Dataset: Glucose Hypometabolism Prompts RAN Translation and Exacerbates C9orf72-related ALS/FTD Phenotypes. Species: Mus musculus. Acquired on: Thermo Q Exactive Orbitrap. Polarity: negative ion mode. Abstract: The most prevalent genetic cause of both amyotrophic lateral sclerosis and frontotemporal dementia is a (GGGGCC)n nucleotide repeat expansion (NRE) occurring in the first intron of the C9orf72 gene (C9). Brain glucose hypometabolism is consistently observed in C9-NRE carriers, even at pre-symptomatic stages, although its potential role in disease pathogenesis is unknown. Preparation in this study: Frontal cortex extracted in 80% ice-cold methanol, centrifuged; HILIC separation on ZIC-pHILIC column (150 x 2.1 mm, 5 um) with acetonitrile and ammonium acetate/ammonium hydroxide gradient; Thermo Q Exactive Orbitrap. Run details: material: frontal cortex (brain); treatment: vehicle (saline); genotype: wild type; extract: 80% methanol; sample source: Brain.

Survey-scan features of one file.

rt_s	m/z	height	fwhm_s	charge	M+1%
7	89.024	1.4e6	7	-	-
13	88.004	4.5e5	23	-	-
15	89.024	1.3e6	12	-	-
27	89.024	1.3e6	8	-	-
28	155.002	8.0e5	14	-	-
34	89.024	1.2e6	18	-	-
53	89.024	1.2e6	59	-	-
63	88.004	4.4e5	19	-	-
72	155.002	7.6e5	44	-	-
76	94.980	3.6e5	19	-	-
89	155.002	7.7e5	22	-	-
100	88.004	4.8e5	68	-	-
100	94.980	3.8e5	79	-	-
107	89.024	9.9e5	8	-	-
118	155.002	7.4e5	19	-	-
120	89.024	1.1e6	14	-	-
129	155.002	7.1e5	8	-	-
131	168.989	1.9e6	9	1	4
131	212.979	1.4e6	8	1	5
135	89.024	1.0e6	25	-	-
136	155.002	6.9e5	16	-	-
152	155.002	6.8e5	15	-	-
152	157.123	4.7e5	16	1	11
159	89.024	1.0e6	11	-	-
161	121.029	1.2e6	8	1	9
168	89.024	9.8e5	11	-	-
171	143.108	4.1e6	9	1	8
171	155.002	7.0e5	13	-	-
172	138.020	3.2e5	13	1	6
175	171.102	6.0e5	11	1	9
175	129.092	3.1e5	7	1	6
177	145.087	3.2e5	8	1	7
182	155.002	6.6e5	8	-	-
192	89.024	1.1e6	16	-	-
197	112.985	1.4e8	9	-	-
197	114.989	6.1e5	5	-	-
200	194.988	4.3e5	19	1	3
200	112.980	3.8e5	18	-	-
201	248.960	5.4e5	11	-	-
201	117.019	4.6e5	11	1	6
202	112.985	1.5e8	10	1	2
202	226.978	5.0e6	14	1	4
202	174.986	8.8e5	27	-	-
204	89.024	1.0e6	23	-	-
204	88.004	4.6e5	58	-	-
205	128.035	4.4e6	9	-	-
206	141.017	2.1e6	9	-	-
209	117.019	4.9e5	11	-	-
211	114.989	4.8e5	10	-	-
211	121.041	3.1e5	18	-	-
212	118.904	3.0e5	8	-	-
214	155.001	7.7e5	29	-	-
214	117.019	4.9e5	102	-	-
225	137.024	8.6e5	17	1	8
232	89.024	9.6e5	5	-	-
243	89.024	9.8e5	7	-	-
243	88.004	4.9e5	36	-	-
244	155.002	7.4e5	12	-	-
248	89.024	8.5e5	8	-	-
251	131.071	1.0e6	20	1	7
253	88.004	4.5e5	8	-	-
261	89.024	8.0e5	5	-	-
262	89.024	9.7e5	16	-	-
262	155.002	7.4e5	22	-	-
281	89.024	8.6e5	7	-	-
284	111.020	5.3e6	13	1	5
285	89.024	1.0e6	5	-	-
286	155.002	7.7e5	15	-	-
286	88.004	4.5e5	39	-	-
290	233.103	2.7e6	13	1	11
301	155.002	8.2e5	8	-	-
301	88.004	4.6e5	8	-	-
305	89.024	1.2e6	14	-	-
305	155.001	8.0e5	8	-	-
307	141.017	3.8e6	101	-	-
309	89.024	1.1e6	7	-	-
311	190.054	1.7e6	12	1	9
312	112.985	1.9e6	85	-	-
312	326.090	3.7e5	17	-	-
313	121.029	7.1e5	20	-	-
314	326.110	6.4e7	17	1	13
314	134.047	2.2e7	19	1	6
314	266.089	1.2e7	17	1	12
314	302.066	6.9e6	17	1	10
314	541.171	5.2e6	19	1	23
314	348.092	5.5e5	19	-	-
314	135.044	4.5e5	18	-	-
314	637.159	3.6e5	19	1	28
314	312.095	3.1e5	14	1	12
314	808.268	3.1e5	16	1	37
315	329.085	2.4e6	20	1	11
315	533.186	1.7e6	17	1	25
315	540.175	1.3e6	19	-	-
318	88.004	5.4e5	23	-	-
320	117.056	1.2e6	12	1	6
322	155.001	8.7e5	17	-	-
324	135.971	3.4e5	162	-	-
329	88.004	4.5e5	19	-	-
331	89.024	1.1e6	6	-	-
340	112.051	3.7e6	13	1	4
344	155.002	9.5e5	18	-	-
347	89.024	1.1e6	9	-	-
352	89.024	1.2e6	12	-	-
352	88.004	4.7e5	13	-	-
356	495.117	3.1e5	10	1	21
357	303.083	2.7e6	14	1	12
357	111.020	9.4e5	17	1	5
359	243.062	1.0e7	14	1	10
359	279.038	2.6e6	12	1	10
359	306.057	1.9e6	16	-	-
359	325.065	5.2e5	14	1	12
365	133.992	7.5e5	13	1	4
366	155.002	1.1e6	22	-	-
368	151.061	7.3e5	15	1	6
374	135.031	1.5e7	14	1	6
374	293.051	1.1e6	13	1	10
375	217.034	5.2e5	21	1	7
378	89.024	1.2e6	18	-	-
378	102.019	4.4e5	16	1	4
386	89.024	1.2e6	11	-	-
391	253.093	3.5e5	13	1	9
393	115.040	4.0e5	89	-	-
395	155.002	1.3e6	29	-	-
396	164.071	4.2e6	13	1	10
399	103.040	4.3e5	14	1	4
404	89.024	1.3e6	5	-	-
407	239.066	6.2e5	11	1	5
407	266.085	3.9e5	10	-	-
408	130.087	8.2e6	13	1	0
408	155.001	1.4e6	13	-	-
408	89.024	1.3e6	5	-	-
408	263.110	7.9e5	13	1	7
408	131.090	5.3e5	13	1	4
414	118.918	5.5e5	34	-	-
414	189.034	3.6e5	11	-	-
418	132.012	4.0e5	12	-	-
421	330.069	3.1e5	15	1	10
422	267.073	1.2e7	14	1	11
422	281.099	4.6e5	10	1	10
422	535.154	4.1e5	11	1	22
423	218.103	6.6e6	11	1	10
423	437.213	3.9e5	7	1	19
423	486.184	3.0e5	10	1	21
424	349.076	4.9e5	19	1	14
426	194.906	3.5e5	41	-	-
426	410.130	3.3e5	12	1	16
427	110.976	7.8e5	11	-	-
428	399.138	3.2e5	10	1	14
429	131.057	8.6e5	6	1	3
431	191.078	3.2e6	11	1	6
433	131.057	8.4e5	12	1	3
434	160.061	3.5e5	12	1	6
436	128.035	4.6e6	265	-	-
436	89.024	1.5e6	6	-	-
436	130.051	6.2e5	13	1	5
436	236.004	4.8e5	47	-	-
438	208.986	4.2e5	45	-	-
439	226.996	2.5e6	45	1	7
439	112.988	7.0e5	31	-	-
439	142.998	5.6e5	30	1	5
439	221.089	3.1e5	12	1	7
441	129.019	1.4e6	47	-	-
441	190.035	5.4e5	41	1	7
441	111.009	4.7e5	45	1	7
442	173.009	1.4e6	42	-	-
442	233.030	1.2e6	83	1	9
446	166.018	2.2e6	12	1	4
446	335.143	4.3e5	16	1	9
447	89.024	1.6e6	13	-	-
447	82.954	1.0e6	8	-	-
450	242.078	7.9e5	13	1	10
451	274.981	1.7e6	14	1	7
451	84.951	3.9e5	13	-	-
452	203.082	6.1e5	14	1	12
452	223.082	5.0e5	13	1	8
454	148.044	1.9e6	10	1	5
454	181.050	5.9e5	13	1	9
456	155.002	1.8e6	48	-	-
456	103.040	1.7e6	15	1	4
459	147.030	5.0e5	62	-	-
461	178.018	4.0e5	11	1	5
461	243.062	3.8e5	14	1	10
463	89.024	3.1e6	5	-	-
463	254.015	1.8e6	43	1	7
463	228.993	8.1e5	45	1	6
464	160.061	6.2e5	11	1	8
467	263.110	6.4e6	12	1	7
467	203.090	2.3e6	12	1	5
467	143.057	1.9e6	12	1	4
467	239.066	9.0e5	12	1	6
467	131.057	7.7e5	14	1	3
467	266.085	7.3e5	11	1	5
470	89.024	6.5e7	5	-	-
471	288.986	1.7e6	18	-	-
471	270.975	9.9e5	20	-	-
473	293.121	1.1e6	11	1	8
473	89.046	5.4e5	5	-	-
473	287.989	4.4e5	18	-	-
475	90.027	9.1e6	5	-	-
476	89.024	2.7e8	10	1	3
